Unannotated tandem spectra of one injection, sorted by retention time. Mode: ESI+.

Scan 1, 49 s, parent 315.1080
149.0573   1000
177.0895   836
105.0313   406
150.0609   195
313.1580   141
106.0350   85
123.0414   60
178.0924   50
133.0830   46
117.0709   44
178.9996   44
313.2695   44
107.0388   42
112.9665   42

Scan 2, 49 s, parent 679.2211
365.1341   1000
337.1021   593
366.1358   154
338.1018   117
339.1061   57

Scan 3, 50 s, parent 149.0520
105.0313   1000
117.0364   185
132.0014   178
130.0137   164
140.8584   151
97.9926   130
106.9874   130
106.0356   117

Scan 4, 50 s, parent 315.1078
149.0576   1000
177.0881   527
105.0319   342
150.0595   141
178.0909   111
106.0377   93
313.1607   89
125.0587   42
289.0537   42

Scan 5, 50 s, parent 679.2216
365.1328   1000
337.1027   616
366.1358   369
338.1034   90
367.1455   43
183.0924   41

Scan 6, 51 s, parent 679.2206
365.1325   1000
337.1021   814
366.1374   338
338.1067   193
367.1389   59
177.0869   43
210.0019   43
164.0825   41

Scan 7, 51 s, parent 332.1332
149.0578   1000
105.0317   278
150.0600   120

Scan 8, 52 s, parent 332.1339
149.0581   1000
105.0319   345
150.0608   105

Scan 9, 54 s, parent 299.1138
177.0883   1000
105.0312   441
178.0892   276
275.2542   121
257.2444   90
109.0973   65
203.1045   65
240.9942   65
269.0600   61
103.0513   58
123.0405   58
205.1753   56
251.2239   56
103.0775   53

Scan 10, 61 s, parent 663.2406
365.1339   1000
366.1357   173
338.1009   110
365.1923   87
499.9138   87
357.2838   77
467.0443   77
254.9085   73
149.0948   70
325.1329   70
321.1907   67
325.0899   67
443.4898   67
227.1586   63

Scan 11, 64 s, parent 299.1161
177.0896   1000
105.0318   452
257.2451   354
178.0923   194
275.2558   135
123.0429   112
285.0586   75
178.1228   67
265.0247   54
139.1130   52
191.1832   50
251.2238   50
259.2477   50
99.0424   48

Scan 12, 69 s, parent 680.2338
365.1329   1000
337.1023   599
366.1398   311
338.1078   149
339.1068   80
465.0484   45

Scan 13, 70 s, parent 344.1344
163.0733   1000
105.0319   539
164.0763   211
183.0973   165
106.0356   87
327.0765   47
184.1080   44
221.0336   42
157.0815   41

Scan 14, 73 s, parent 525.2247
365.1346   1000
366.1336   277
337.0981   188
321.1086   132
225.1094   120
346.9943   98
395.0847   92
391.3159   86
211.1009   80
379.1801   80
211.0662   71
478.0256   71
233.0696   68
268.0596   68

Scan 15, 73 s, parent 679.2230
365.1337   1000
337.1026   581
366.1385   238
338.1053   108
367.1398   46
582.6693   41

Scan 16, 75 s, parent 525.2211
365.1330   1000
366.1318   169
337.1003   117
225.1088   90
105.0311   81
508.0142   78
340.1216   66
419.3100   66
179.0074   63
183.0977   63
225.0761   63
248.0197   63
359.0332   63
482.3299   63

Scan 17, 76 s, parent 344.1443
163.0735   1000
105.0315   454
183.0962   178
164.0773   108
165.0779   52
106.0385   41

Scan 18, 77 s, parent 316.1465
149.0572   1000
177.0896   546
105.0322   264
150.0596   169
178.0933   73
157.0789   60
107.0737   53
106.0351   46
125.1365   46

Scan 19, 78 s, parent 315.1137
149.0571   1000
105.0317   415
177.0886   363
150.0597   128
123.0412   44
313.1594   40

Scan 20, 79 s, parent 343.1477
163.0731   1000
105.0314   569
164.0766   146
183.0952   125
181.0802   50
165.0790   49

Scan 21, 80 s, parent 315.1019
149.0577   1000
105.0327   381
177.0900   368
150.0609   204
106.0358   112
313.1587   94
178.0936   86
313.2025   42

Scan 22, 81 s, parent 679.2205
365.1331   1000
337.1013   547
366.1362   220
338.1053   98
367.1359   81

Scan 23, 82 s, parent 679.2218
365.1338   1000
337.1015   527
366.1381   260
338.1058   150
367.1369   44
337.2168   41
368.1475   41

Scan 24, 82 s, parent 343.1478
163.0735   1000
105.0319   426
183.0959   187
164.0785   93
107.0388   48
327.0703   41

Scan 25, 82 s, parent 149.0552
149.0582   1000
105.0318   394
132.0095   96
115.0277   75
107.0429   69
105.0060   63
118.0539   63
98.9574   57
110.9722   57

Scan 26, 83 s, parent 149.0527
105.0321   1000
106.0361   224
130.9653   182
141.0614   164
126.0411   139
130.0024   139
132.0003   139
127.0274   127
129.0724   127
134.0342   127
110.9763   121
125.0943   121
145.9868   121
107.0367   115

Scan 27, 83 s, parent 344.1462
163.0736   1000
105.0314   292
164.0768   157
183.0967   87
184.0983   79
106.0334   67
262.1198   43

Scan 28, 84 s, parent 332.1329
149.0577   1000
105.0324   293
150.0621   185
106.0348   58
295.0846   50

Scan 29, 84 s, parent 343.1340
163.0735   1000
105.0322   211
183.0965   206
164.0785   154
106.0339   64

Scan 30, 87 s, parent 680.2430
365.1328   1000
337.1008   638
366.1357   323
367.1395   78
339.1101   66
243.0956   56
338.1075   52

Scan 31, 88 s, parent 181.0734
97.9672   1000
179.0651   734
159.9676   607
95.0471   595
147.0433   544
165.0887   544
166.0928   519
131.9744   506
141.9534   443
159.0687   405
171.0863   380
133.0600   367
149.0220   354
179.0997   354

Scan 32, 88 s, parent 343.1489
163.0726   1000
105.0317   359
183.0968   141
164.0769   121
106.0356   81

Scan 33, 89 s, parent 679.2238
365.1329   1000
337.1016   527
366.1370   197
338.1063   118

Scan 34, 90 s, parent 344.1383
163.0733   1000
105.0315   496
164.0770   166
183.0997   55
121.1084   40
167.1347   40

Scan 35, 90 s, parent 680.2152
365.1331   1000
337.1026   390
366.1350   294
338.1051   155
367.1367   63
339.1051   55
245.1071   40

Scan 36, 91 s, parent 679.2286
365.1317   1000
337.1028   552
366.1378   235
338.1028   127
339.1060   87

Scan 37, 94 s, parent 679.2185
365.1333   1000
337.1016   610
366.1368   250
338.1053   48

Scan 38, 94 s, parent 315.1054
149.0579   1000
177.0878   468
105.0324   301
150.0609   149
178.0907   90
106.0372   72
151.0554   46
313.1573   44

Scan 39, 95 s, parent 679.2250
365.1312   1000
337.1019   641
366.1374   257
338.1045   136
367.1411   88

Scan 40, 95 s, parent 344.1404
163.0737   1000
105.0316   375
164.0770   106
106.0341   43

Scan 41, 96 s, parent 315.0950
149.0572   1000
177.0887   547
105.0324   330
150.0596   166
313.1590   131
151.0603   98
178.0948   83
292.0596   56
149.0244   52
313.1990   48
229.0653   46
276.0576   46
209.1211   40
215.0186   40

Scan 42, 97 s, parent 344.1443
163.0734   1000
105.0320   336
164.0754   134
106.0345   64

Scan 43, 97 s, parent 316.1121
149.0579   1000
105.0328   349
177.0903   326
150.0598   81
178.0925   81
106.0325   51

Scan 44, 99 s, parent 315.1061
149.0579   1000
177.0891   423
105.0317   322
150.0608   87
313.1581   81
178.0931   78
106.0346   62

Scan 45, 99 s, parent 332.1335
149.0582   1000
105.0317   232
150.0595   191

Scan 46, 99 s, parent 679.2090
365.1324   1000
337.1003   438
366.1359   241
338.1060   142
367.1441   59
339.1029   50

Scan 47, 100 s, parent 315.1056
149.0574   1000
177.0889   628
105.0329   596
150.0613   147
178.0922   81
106.0346   77
313.1504   74
109.0640   55
206.1931   47
295.0797   45
123.0414   42
174.0049   42

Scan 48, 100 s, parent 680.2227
365.1323   1000
337.1012   441
366.1372   189
338.1033   65

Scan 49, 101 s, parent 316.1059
149.0578   1000
105.0314   486
177.0887   345
150.0624   174
178.0911   95
106.0341   89
108.1069   48
175.0161   42
281.1748   40

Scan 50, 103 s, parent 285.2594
103.0754   1000
153.1321   634
164.0748   634
236.9770   634
105.0324   610
212.0350   610
218.0142   610
123.0855   585
199.0363   585
220.2126   561
283.0845   561
186.1530   537
264.9567   537
160.9800   488

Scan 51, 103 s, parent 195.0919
105.0321   1000
106.0342   393
177.0870   223
123.0393   154
171.0721   121
177.9265   117
139.0684   101
139.0496   97
151.0358   97
141.9766   93
156.9609   93
161.0582   93
165.0337   93
157.0116   89

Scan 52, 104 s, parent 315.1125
149.0573   1000
177.0880   385
105.0314   208
150.0613   105
178.0954   84
313.1609   56

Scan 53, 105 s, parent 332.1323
149.0580   1000
105.0321   274
106.0348   114
150.0625   109
199.1009   48
293.0219   47
213.0959   43
317.0636   41

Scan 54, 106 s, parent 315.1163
149.0575   1000
177.0892   399
105.0321   395
150.0626   165
106.0328   96
313.1609   69
178.0899   57

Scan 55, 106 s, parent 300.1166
177.0888   1000
105.0324   565
257.2432   355
178.0900   141
239.2257   116
116.0705   109
282.1657   101
259.2532   83
98.9711   80
141.0897   80
185.1156   80
123.0417   76
129.0836   76
131.1109   72

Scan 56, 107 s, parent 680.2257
365.1319   1000
337.1029   465
366.1354   245
338.1049   76
367.1385   50

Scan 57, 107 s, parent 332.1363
149.0573   1000
105.0316   251
150.0605   203

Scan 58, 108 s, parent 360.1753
163.0733   1000
105.0310   229
164.0757   122
177.0862   43

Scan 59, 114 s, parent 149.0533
105.0310   1000
137.0385   224
105.0671   194
105.0019   179
106.0361   179
110.0066   172
123.0793   172
132.0003   172
134.0871   149
127.0072   142
147.0436   142
115.0735   127
113.9608   119

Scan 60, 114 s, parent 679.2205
365.1321   1000
337.1020   719
366.1374   329
338.1039   240
367.1448   59

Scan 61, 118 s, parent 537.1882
337.1025   1000
338.1057   246
225.1043   123
365.1342   93
127.0341   83
251.0537   78
164.0417   70
223.0898   68
330.1891   65
290.0923   63
198.0139   60
178.9942   58
247.2440   58
260.1076   58

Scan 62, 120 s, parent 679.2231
365.1331   1000
337.1017   571
366.1361   212
338.1060   149

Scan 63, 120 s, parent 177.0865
177.0888   1000
105.0321   312
158.9559   96
106.9977   80
125.0631   73
159.0762   67

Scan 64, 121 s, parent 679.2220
365.1330   1000
337.1021   643
366.1373   271
338.1045   189
339.1059   59
383.0939   43

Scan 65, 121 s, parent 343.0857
163.0733   1000
105.0321   576
164.0756   197
181.0481   101
341.2535   57
325.0920   49
193.0447   46

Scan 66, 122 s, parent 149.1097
105.0314   1000
132.0004   226
116.0306   206
131.0018   192
119.0280   178
130.0047   171
126.0389   157
146.0157   137
106.0368   130
147.0320   123

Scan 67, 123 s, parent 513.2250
365.1340   1000
366.1341   231
367.1369   159
453.0916   77
151.0384   69
119.0171   67
143.0163   67
184.0515   67
357.0359   67
295.1359   59
360.9951   59
365.3029   59
177.0499   57
203.0365   57

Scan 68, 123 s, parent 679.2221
365.1318   1000
337.1021   560
366.1357   236
338.1043   110

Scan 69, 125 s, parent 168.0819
149.1147   1000
111.0065   266
117.0865   176
150.1194   166
126.0329   160
131.1045   154
125.0593   125
118.0906   122
141.0527   113
115.0042   78
125.0965   78
135.0466   78
112.0766   75
149.9774   75

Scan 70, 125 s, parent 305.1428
137.0575   1000
122.0339   322
149.0578   170
273.1108   159
94.0408   157
138.0608   157
285.2787   107
179.0702   93
123.0251   80
156.0356   71
183.0306   71
229.0835   71
139.0685   69
230.0052   69

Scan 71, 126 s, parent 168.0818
149.1155   1000
131.1054   228
117.0894   224
150.1159   142
147.0296   108
112.0429   88
141.0614   71
125.0570   53
144.9989   53
151.1190   53
111.0044   51
129.0566   51
132.1123   49
165.0417   49

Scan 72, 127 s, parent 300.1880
137.0579   1000
177.0886   355
122.0363   169
178.0918   159
94.0393   118
105.0313   118
273.1089   115
283.1708   105
198.0689   77
257.2424   77
258.2455   77
133.0820   73
253.0803   68
275.2557   64

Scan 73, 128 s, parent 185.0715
153.0531   1000
125.0578   561
154.0604   376
167.1053   168
123.0768   166
170.0550   150
139.0364   137
127.0356   129
110.0326   121
159.9664   116
125.9848   111
123.0408   95
97.9671   92
140.0409   82

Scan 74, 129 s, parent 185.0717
153.0524   1000
125.0577   438
154.0592   423
170.0564   121
165.0874   99
141.9546   91
155.0651   91
109.0641   85
95.0123   79
110.0329   79
169.0836   77
126.0612   67
139.0382   65
152.9158   54

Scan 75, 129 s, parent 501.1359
137.0572   1000
429.1339   587
340.0559   543
374.1219   543
138.0583   522
122.0357   500
185.0806   500
358.1111   500
411.1712   500
268.0760   478
337.1474   478
369.1088   478
203.0563   457
314.0089   457

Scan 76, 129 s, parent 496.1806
185.0775   1000
153.0513   291
125.0593   164
154.0607   158
170.0540   118
281.0983   115
209.0407   112
347.1259   104
317.1164   101
451.4679   92
112.8524   84
267.2596   78
461.1979   78
186.0831   75

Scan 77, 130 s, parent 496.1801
185.0784   1000
186.0807   158
153.0529   142
154.0587   142
347.1320   116
125.0549   91
170.0593   91
95.0123   80
337.0988   71
191.0431   66
317.1156   66
299.1059   64
324.0905   62
201.0724   59

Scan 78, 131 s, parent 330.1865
149.0578   1000
167.0662   205
105.0321   181
137.0569   146
303.1227   131
122.0326   117
200.0994   86
150.0594   80
267.0451   53
270.0751   51
148.9953   49
179.0395   49
197.1290   49
201.1062   49

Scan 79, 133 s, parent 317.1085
149.0587   1000
197.0790   465
209.0784   407
177.0885   326
281.0968   266
194.0553   261
263.0880   261
227.0890   245
105.0323   191
185.0769   160
251.0892   142
221.0769   115
150.0604   111
195.0638   109

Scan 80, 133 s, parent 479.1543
209.0790   1000
281.0996   978
227.0891   714
185.0780   500
299.1112   404
194.0556   401
182.0555   360
197.0791   357
311.1105   332
251.0888   329
153.0527   307
210.0845   295
133.0498   286
221.0801   273

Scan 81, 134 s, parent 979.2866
501.1565   1000
502.1588   364
185.0781   143
737.2274   109
503.1617   83
498.1462   70
737.7322   53
245.0615   45
504.1657   45

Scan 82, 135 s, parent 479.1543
281.1008   1000
185.0784   942
227.0899   856
209.0779   807
182.0544   470
194.0545   337
299.1106   259
251.0905   246
317.1227   242
263.0908   238
210.0812   224
311.1099   216
197.0787   197
153.0529   166

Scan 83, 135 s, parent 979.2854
501.1564   1000
502.1581   273
737.2296   107
498.1488   93
503.1638   71
185.0788   48
209.0800   45
318.1233   44
317.0720   43
317.1201   41

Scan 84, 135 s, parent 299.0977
177.0892   1000
268.0669   361
259.0638   248
257.2432   232
105.0291   182
251.0918   176
258.2491   146
178.0930   139
205.0500   122
275.2519   122
184.0676   113
194.0531   113
228.7465   106
125.0613   99

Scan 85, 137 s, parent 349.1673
211.0717   1000
125.0565   712
163.0755   712
267.1025   652
207.0734   606
265.1264   576
185.0828   530
157.0640   455
289.0300   455
153.0660   409
205.1109   409
195.0595   394
301.1088   394
149.0584   379

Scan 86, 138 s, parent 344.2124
163.0739   1000
105.0314   390
164.0778   118
327.1989   94
177.1090   76
133.0823   48

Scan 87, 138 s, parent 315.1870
149.0577   1000
105.0318   450
177.0884   398
313.1590   218
150.0606   125
91.0545   66
178.0937   55
237.1638   53
299.1731   53
222.0220   51
237.0598   51
279.1450   51
122.0928   49
149.1288   49

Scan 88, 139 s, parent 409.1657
347.1070   1000
245.1477   659
257.0843   596
390.6910   596
222.0753   574
277.1654   574
147.0385   553
195.1651   553
251.0446   532
263.0790   532
303.1443   532
179.1832   511
213.0728   511
285.1124   511

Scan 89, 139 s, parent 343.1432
163.0728   1000
105.0318   431
164.0786   173
341.2658   65
341.1586   62

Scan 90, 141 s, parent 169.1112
152.1044   1000
134.0929   223
167.1013   161
127.0966   131
111.0580   93
125.1209   93
139.0450   89
122.0905   82
99.0463   79
147.0433   79
110.0963   76
94.0631   72
105.0680   72
153.1079   72

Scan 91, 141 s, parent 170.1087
152.1041   1000
153.1054   107
135.0766   64
112.0741   50
124.1083   45
134.0956   44

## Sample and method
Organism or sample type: Homo sapiens
MS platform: maXis
Sample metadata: material: skin swab
Title: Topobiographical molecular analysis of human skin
